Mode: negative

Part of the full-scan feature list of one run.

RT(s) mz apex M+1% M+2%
276 633.272 3.6e2 30 -
276 573.254 4.6e1 - -
276 868.294 3.6e1 - -
276 908.317 3.0e1 - -
278 473.204 1.8e2 - -
278 565.193 6.2e1 - -
280 329.139 2.2e2 - -
280 717.278 1.3e2 - -
281 633.279 2.8e2 - -
281 419.130 4.3e1 - -
282 301.120 7.3e1 - -
282 257.131 6.2e1 - -
283 709.163 5.5e2 39 -
283 593.150 2.4e2 - -
283 429.214 5.1e1 - -
284 158.893 3.3e1 - -
286 160.041 5.9e1 - -
287 389.123 3.6e2 25 -
287 431.193 6.5e1 - -
288 585.200 4.5e1 - -
289 401.124 1.1e2 - -
291 193.051 8.3e1 - -
291 360.144 3.6e1 - -
292 735.071 1.4e3 36 47
292 339.069 9.5e2 - -
292 732.063 8.5e2 - -
292 733.067 7.1e2 38 -
292 677.135 6.7e2 35 -
292 224.066 5.9e2 - -
292 679.149 3.5e2 36 -
292 805.033 3.1e2 77 104
292 438.996 2.5e2 29 -
292 728.067 2.5e2 - -
292 1075.146 2.3e2 53 -
292 115.004 1.1e2 - -
292 740.066 1.0e2 - -
292 1132.078 9.0e1 - -
292 836.999 6.6e1 - -
292 222.053 5.9e1 - -
292 160.892 5.0e1 - -
292 463.946 4.2e1 - -
292 695.154 3.9e1 - -
293 164.046 2.1e2 - -
293 533.166 1.1e2 - -
293 731.066 1.0e2 - -
293 808.314 7.8e1 - -
293 651.192 4.8e1 - -
293 159.893 4.5e1 - -
293 834.994 4.2e1 - -
293 156.895 4.2e1 - -
293 161.893 3.5e1 - -
293 430.967 2.6e1 - -
294 807.294 7.7e1 - -
295 427.198 2.1e2 - -
295 631.241 1.5e2 - -
295 867.189 4.8e1 - -
295 823.292 3.8e1 - -
296 223.058 5.7e2 - -
296 587.250 6.2e1 - -
297 133.012 4.4e2 - -
297 115.004 1.1e2 - -
299 470.213 7.1e1 - -
301 731.210 5.0e1 - -
301 845.253 4.9e1 - -
302 144.896 3.0e1 - -
304 389.123 1.9e2 - -
304 505.136 9.2e1 - -
305 793.290 1.5e2 - -
305 641.081 4.1e1 - -
305 779.298 2.9e1 - -
306 469.207 6.9e2 30 10
306 515.212 4.3e2 - -
306 783.286 1.9e2 50 -
306 257.129 1.0e2 - -
306 613.108 9.9e1 - -
306 611.110 6.6e1 - -
306 597.068 2.9e1 - -
307 207.031 4.8e1 - -
307 301.119 4.3e1 - -
308 841.317 2.7e1 - -
309 415.199 6.1e1 - -
309 825.286 4.1e1 - -
309 809.300 3.6e1 - -
310 822.245 1.9e2 - -
310 706.231 7.2e1 - -
310 473.204 7.1e1 - -
310 634.246 3.0e1 - -
310 651.250 2.7e1 - -
311 633.259 1.2e2 - -
311 649.257 9.3e1 - -
312 466.198 6.4e1 - -
312 807.300 3.3e1 61 -
314 731.219 5.5e1 - -
314 223.060 2.9e1 - -
316 793.324 9.8e1 42 -
317 470.194 3.6e1 - -
318 427.197 1.4e2 - -
318 146.897 2.9e1 - -
319 631.238 2.3e2 38 -
319 837.319 1.8e2 55 32
319 587.251 1.3e2 37 22
319 877.256 4.9e1 - -
319 301.121 4.7e1 - -
319 765.290 4.0e1 - -
319 875.260 3.4e1 - -
319 825.300 3.1e1 - -
320 619.277 5.8e2 43 -
320 663.267 5.7e2 - -
320 821.324 4.7e2 - -
322 515.216 1.2e2 - -
322 385.152 6.9e1 - -
322 179.106 4.8e1 - -
322 795.311 3.3e1 - -
322 156.897 3.0e1 - -
324 419.091 7.6e2 - -
324 482.197 3.5e1 - -
325 605.260 8.8e1 - -
326 809.291 3.8e1 - -
328 681.369 6.1e1 - -
328 603.246 5.1e1 - -
328 733.224 4.4e1 - -
328 601.261 3.4e1 - -
330 158.890 2.8e1 - -
331 805.288 1.5e2 45 -
331 535.314 1.0e2 - -
331 501.159 8.4e1 - -
331 761.303 3.9e1 - -
332 587.249 2.2e2 - -
332 301.118 8.0e1 - -
332 807.307 4.5e1 - -
333 635.272 8.1e2 - -
333 631.241 2.4e2 43 -
333 679.256 6.2e1 - -
333 603.252 6.0e1 - -
333 161.893 3.6e1 - -
334 637.280 9.0e1 - -
335 557.111 5.0e1 - -
336 823.297 3.4e1 - -
336 1312.442 3.2e1 - -
337 523.350 5.0e1 - -
337 793.293 4.3e1 - -
337 158.893 3.3e1 - -
338 454.196 7.9e1 - -
339 954.351 8.2e1 - -
340 651.265 1.7e2 33 -
340 649.253 5.4e1 - -
340 825.302 5.3e1 - -
341 823.312 2.9e1 - -
342 601.265 3.1e3 39 -
342 617.263 2.1e2 - -
342 543.172 1.5e2 - -
342 554.116 9.1e1 - -
342 618.258 7.2e1 - -
342 793.324 6.4e1 - -
342 1005.344 4.8e1 - -
342 650.255 4.7e1 - -
343 603.281 1.6e3 36 10
343 647.271 1.5e3 16 -
343 631.241 1.1e3 35 19
343 775.318 7.0e2 45 19
343 587.251 6.4e2 36 15
343 663.268 3.6e2 40 14
343 619.275 2.4e2 46 -
343 911.396 2.3e2 52 -
343 329.113 2.1e2 - -
343 301.119 2.1e2 - -
343 657.187 1.4e2 - -
343 555.112 1.3e2 - -
343 701.190 8.5e1 - -
343 729.159 8.0e1 - -
343 695.258 7.2e1 - -
343 704.199 6.4e1 - -
343 585.237 5.5e1 52 -
343 831.232 5.2e1 - -
343 571.251 5.1e1 - -
343 595.083 4.8e1 - -
343 773.149 4.6e1 - -
343 658.201 4.5e1 - -
343 777.144 4.3e1 - -
343 597.089 4.0e1 - -
343 719.187 3.7e1 - -
343 472.127 3.2e1 - -
343 790.160 3.1e1 - -
343 178.843 3.1e1 - -
343 751.176 2.8e1 - -
344 601.086 8.4e1 - -
344 599.076 7.1e1 - -
344 705.182 6.2e1 - -
344 689.166 4.8e1 - -
344 466.200 3.7e1 - -
344 686.163 3.3e1 - -
347 683.208 4.1e1 - -
349 471.119 1.9e2 - -
349 555.111 1.5e2 - -
349 554.106 1.1e2 - -
349 557.111 1.0e2 - -
349 601.084 7.7e1 - -
349 598.089 6.0e1 - -
349 469.118 5.6e1 - -
349 401.120 5.1e1 - -
